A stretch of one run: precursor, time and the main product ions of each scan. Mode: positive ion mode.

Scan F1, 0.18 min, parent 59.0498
Mass	40.495	41.038	41.060	42.032	43.016	43.052	49.983	59.049
intensity	2133	1478	359	526	154	286	206	10000

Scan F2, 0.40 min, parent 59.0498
Mass	40.495	40.546	40.629	40.996	41.040	41.438	41.492	43.414	59.050
intensity	1666	110	302	825	1129	110	323	109	10000

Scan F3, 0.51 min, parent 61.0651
Mass	40.494	40.993	41.038	43.019	43.054
intensity	10000	2610	1119	806	1714

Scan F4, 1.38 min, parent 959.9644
Mass	40.962	87.965	111.865	304.221	313.147	416.334	449.023	449.079	449.147	478.741	531.172	558.064	604.390	616.096	626.243	728.713	747.488	749.624	809.129	815.680	866.555	920.823
intensity	10000	573	559	554	1042	616	555	859	1042	768	658	713	557	1047	715	990	614	1099	1995	743	2976	841

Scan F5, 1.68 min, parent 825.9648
Mass	125.858	235.266	250.911	255.976	448.924	511.358	523.330	581.936	582.012	591.016	635.259	693.952	694.087	697.726	708.610	796.043	818.544	822.350	825.962
intensity	90	315	90	90	86	215	88	151	94	113	92	548	115	88	234	98	90	161	10000

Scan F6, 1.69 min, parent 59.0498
Mass	40.494	41.039	41.084	42.033	48.694	59.049
intensity	2035	2206	115	286	130	10000

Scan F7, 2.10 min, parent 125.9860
Mass	40.966	42.032	47.048	56.943	58.969	67.973	68.980	78.019	79.988	81.031	84.009	84.960	86.960	87.002	88.954	97.927	108.044	116.929
intensity	657	676	892	892	1139	917	1082	697	1238	979	442	10000	903	1202	1208	403	2484	669

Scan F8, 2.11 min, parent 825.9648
Mass	63.964	128.856	285.175	293.349	335.016	364.923	412.004	444.951	490.926	545.255	581.916	610.062	645.324	675.949	752.829	817.259	823.494	825.968
intensity	216	184	208	102	312	216	123	100	192	211	257	201	86	129	123	128	89	10000

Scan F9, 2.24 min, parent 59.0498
Mass	40.493	40.534	41.039	42.044	43.019	43.054	44.022	44.038	59.050
intensity	1655	134	1548	381	610	676	219	210	10000

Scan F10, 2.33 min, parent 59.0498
Mass	40.496	41.038	42.032	43.016	43.043	59.049
intensity	1512	1366	222	473	124	10000

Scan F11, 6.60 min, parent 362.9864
Mass	54.990	98.973	114.971	124.959	128.993	142.941	145.012	156.984	174.992	188.996	190.983	195.978	198.970	200.970	201.025	202.038	203.041	214.981	232.997	234.004	262.895	301.078
intensity	499	915	2632	733	978	628	1008	2374	10000	660	1060	485	634	2532	537	651	592	1075	4697	688	1246	502

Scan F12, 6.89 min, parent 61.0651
Mass	40.495	40.539	40.550	40.724	41.036	41.060	43.000	43.059	44.021
intensity	10000	696	474	569	3962	875	772	1368	1913

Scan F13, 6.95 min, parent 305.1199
Mass	76.018	91.054	92.051	102.946	103.955	114.972	121.956	131.945	133.964	135.041	142.933	143.050	145.017	185.016	196.935	198.924	213.159	234.892	243.071	243.152	265.053	305.121
intensity	263	235	281	188	784	1562	361	340	214	193	390	194	187	210	187	396	201	786	300	173	484	10000

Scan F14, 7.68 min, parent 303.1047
Mass	64.926	84.048	91.050	97.024	114.058	114.970	130.938	143.059	175.975	182.970	183.074	184.929	185.002	185.964	188.915	198.999	200.967	210.983	212.227	226.906	254.906	303.105
intensity	661	520	233	470	359	484	233	425	383	861	345	477	338	375	412	236	840	511	300	264	271	10000

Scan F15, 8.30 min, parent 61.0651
Mass	40.496	40.628	41.039	41.067	43.056	43.164	43.476
intensity	10000	513	4819	1320	5576	473	484

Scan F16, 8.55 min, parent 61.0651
Mass	40.494	40.552	41.038	43.054	48.484
intensity	10000	594	1166	1531	1215

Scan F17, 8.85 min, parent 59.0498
Mass	40.494	40.549	41.039	42.034	43.055	45.033	59.050
intensity	1213	101	462	808	488	144	10000

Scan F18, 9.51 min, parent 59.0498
Mass	40.496	40.523	41.037	42.034	42.060	42.982	43.002	43.018	59.049
intensity	1240	162	1427	513	171	85	116	239	10000

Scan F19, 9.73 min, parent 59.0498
Mass	40.496	40.552	41.039	42.034	42.058	43.055	43.235	44.028	57.037	59.050
intensity	1449	144	1044	108	97	359	240	120	299	10000

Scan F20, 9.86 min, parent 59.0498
Mass	40.494	41.037	42.039	42.060	43.020	43.050	45.471	59.049
intensity	105	1083	494	220	188	184	115	10000

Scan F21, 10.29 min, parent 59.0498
Mass	40.493	41.040	42.035	43.022	43.056	59.050
intensity	708	1171	75	54	254	10000

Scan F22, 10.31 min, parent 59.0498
Mass	40.496	41.041	42.035	43.027	43.053	44.982	59.050
intensity	1605	737	213	78	339	236	10000

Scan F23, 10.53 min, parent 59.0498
Mass	40.495	40.525	41.040	42.034	43.017	43.053	44.029	59.050
intensity	2610	280	1587	860	1218	261	349	10000

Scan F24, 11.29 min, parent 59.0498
Mass	40.493	41.040	42.036	43.056	43.080	44.013	48.479	48.495	59.050
intensity	1165	1055	141	378	135	278	336	159	10000

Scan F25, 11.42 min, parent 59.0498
Mass	40.496	40.533	41.039	43.056	59.049
intensity	1384	173	762	249	10000

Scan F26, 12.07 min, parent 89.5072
Mass	40.987	41.040	42.035	43.053	47.048	49.003	49.066	49.989	50.998	55.051	60.976	61.008	68.994	69.045	69.992	71.070	77.038	81.938
intensity	1187	629	1209	1454	509	10000	526	602	1188	464	743	2295	5972	439	788	444	403	1711

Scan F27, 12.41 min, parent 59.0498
Mass	40.494	41.040	42.043	44.068	53.525	59.050
intensity	1703	496	215	77	158	10000

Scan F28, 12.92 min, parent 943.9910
Mass	64.998	111.953	136.055	137.023	203.944	234.281	266.096	340.866	415.892	431.740	545.179	575.688	633.468	634.332	669.058	676.975	771.906	809.010	863.592	916.962	920.546	943.978
intensity	592	750	1512	288	297	422	345	356	278	290	316	706	326	421	468	1135	277	822	482	367	302	10000

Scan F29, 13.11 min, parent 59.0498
Mass	41.036	41.079	42.038	43.053	44.026	59.050
intensity	1100	102	168	1033	187	10000

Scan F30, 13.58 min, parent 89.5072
Mass	41.041	43.016	43.055	47.050	47.982	49.002	49.065	49.991	54.983	55.934	55.979	59.044	61.009	61.971	63.031	68.993	69.998	70.033	70.991	77.036	81.941
intensity	887	404	998	491	980	10000	429	550	1462	545	561	660	549	609	443	3738	605	428	476	401	846

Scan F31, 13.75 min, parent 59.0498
Mass	40.493	41.038	42.033	59.049
intensity	4143	942	280	10000

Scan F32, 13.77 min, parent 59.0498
Mass	40.496	41.040	42.040	42.060	43.020	43.053	44.013	48.999	59.050
intensity	1907	889	331	141	173	610	336	603	10000

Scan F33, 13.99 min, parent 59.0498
Mass	40.495	41.038	43.028	59.049
intensity	1296	493	128	10000

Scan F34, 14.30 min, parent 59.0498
Mass	40.459	40.494	41.037	42.033	43.055	44.014	59.049
intensity	163	2900	1041	221	321	142	10000

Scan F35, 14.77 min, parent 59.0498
Mass	40.494	40.527	41.037	41.056	42.034	43.054	43.089	44.023	59.049
intensity	1803	122	200	77	445	514	116	205	10000

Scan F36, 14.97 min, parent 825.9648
Mass	126.078	187.813	244.876	252.022	319.225	346.927	370.354	379.890	434.287	507.341	548.111	550.950	568.751	642.728	673.930	691.930	692.005	745.476	745.561	749.213	820.766	825.963
intensity	112	209	311	82	104	105	195	89	83	186	112	198	125	108	164	119	82	223	83	92	120	10000

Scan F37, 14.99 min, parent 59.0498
Mass	40.494	40.551	41.038	42.038	43.032	43.069	43.137	45.055	59.050
intensity	1342	108	457	127	238	184	109	178	10000

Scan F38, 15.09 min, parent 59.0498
Mass	40.495	40.532	40.951	41.039	42.035	43.015	43.056	43.987	44.011	44.071	59.051
intensity	1086	128	133	467	1027	116	657	61	628	73	10000

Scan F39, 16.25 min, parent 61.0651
Mass	40.495	41.038	41.067	43.055	43.259	43.527	43.589	57.878
intensity	4143	10000	1949	9058	554	832	632	1331

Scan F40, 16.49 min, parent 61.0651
Mass	40.994	41.012	41.040	41.070	41.719	42.492	43.056	43.164	44.012	56.964	57.872
intensity	1956	853	5400	649	566	2368	10000	485	1444	1173	659

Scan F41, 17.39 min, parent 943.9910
Mass	62.999	81.014	108.138	136.058	137.061	208.142	214.133	288.963	289.014	300.877	482.940	502.694	620.307	666.043	794.753	807.976	808.991	809.067	831.550	871.399	922.281	943.996
intensity	824	1099	1714	2859	989	2482	769	2034	1101	782	1099	1184	1202	1497	782	788	2252	903	748	1099	879	10000

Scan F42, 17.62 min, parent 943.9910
Mass	71.086	136.062	137.086	153.899	280.774	280.819	410.474	460.243	506.899	538.057	704.415	773.633	790.855	791.874	815.545	822.822	824.522	840.574	846.300	853.600	885.954	943.991
intensity	4368	4834	496	557	939	494	707	1143	805	503	583	992	815	1028	1476	522	641	497	2104	627	1170	10000

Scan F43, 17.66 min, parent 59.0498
Mass	40.495	41.039	41.078	41.159	42.035	43.018	43.047	44.054	50.983	59.050
intensity	587	1375	104	100	384	445	152	267	143	10000

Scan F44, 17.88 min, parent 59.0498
Mass	40.493	41.017	41.039	41.305	42.041	43.017	43.041	59.050
intensity	768	145	1082	194	476	1203	515	10000

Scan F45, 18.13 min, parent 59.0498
Mass	40.496	41.039	43.053	44.025	44.055	59.051
intensity	1360	948	369	212	283	10000

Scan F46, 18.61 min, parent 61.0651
Mass	40.495	40.538	40.987	41.040	43.016	43.053	43.348	43.420	43.499	51.202
intensity	10000	533	1409	938	906	5439	429	414	580	424

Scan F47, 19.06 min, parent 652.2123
Mass	85.029	127.038	145.048	259.064	336.094	337.096	339.103	340.105	355.069	356.070
intensity	965	692	826	753	1694	425	10000	500	2771	690

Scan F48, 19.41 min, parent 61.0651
Mass	42.082	42.493	43.055	43.108	43.139	44.788	49.062	49.080	50.277	50.341	56.779
intensity	475	2615	10000	643	704	557	557	699	864	466	558

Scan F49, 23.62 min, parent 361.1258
Mass	91.049	119.044	121.059	137.054	138.058	151.032	165.048
intensity	914	740	1558	10000	1150	520	1186

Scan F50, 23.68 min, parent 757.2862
Mass	515.201	516.212	517.196	757.285
intensity	211	66	91	10000

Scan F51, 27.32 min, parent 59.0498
Mass	40.494	40.537	40.670	41.039	41.089	41.763	41.786	42.034	42.083	42.644	43.025	43.054	43.114	43.301	59.049
intensity	3574	263	154	1586	193	525	148	654	148	184	686	2397	255	150	10000

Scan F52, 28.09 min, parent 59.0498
Mass	40.491	40.511	41.038	42.034	42.251	42.590	43.016	43.055	43.629	59.049
intensity	569	273	482	1019	107	135	1218	528	141	10000

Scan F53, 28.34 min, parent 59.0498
Mass	40.031	40.494	40.518	41.040	42.043	44.015	44.048	59.049
intensity	123	379	126	1332	262	596	309	10000

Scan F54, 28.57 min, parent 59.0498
Mass	40.495	41.040	41.413	42.049	43.018	59.050
intensity	1462	632	128	142	787	10000

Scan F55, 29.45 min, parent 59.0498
Mass	40.493	41.040	42.042	43.016	43.051	43.075	44.049	44.065	59.050
intensity	1437	151	126	1488	245	110	87	84	10000

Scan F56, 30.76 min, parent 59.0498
Mass	41.038	42.029	43.018	43.225	59.050
intensity	2708	222	930	141	10000

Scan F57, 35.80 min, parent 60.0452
Mass	41.211	42.035	43.017	43.054	44.025	60.044
intensity	297	460	6021	813	396	10000

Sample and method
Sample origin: Fraxinus excelsior
MS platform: 6520 Q-TOF LC/MS (Agilent)
Health: low susceptibility to ash dieback (tolerant)
Material: leaf
Genotype: tree genotype B
Extract: 80% methanol
Project: MetaboLights MTBLS372 - GNPS Metabolomic profiling of Fraxinus excelsior genotypes tolerant or susceptible to ash dieback disease reveals changes in iridoid glycosides
Accession: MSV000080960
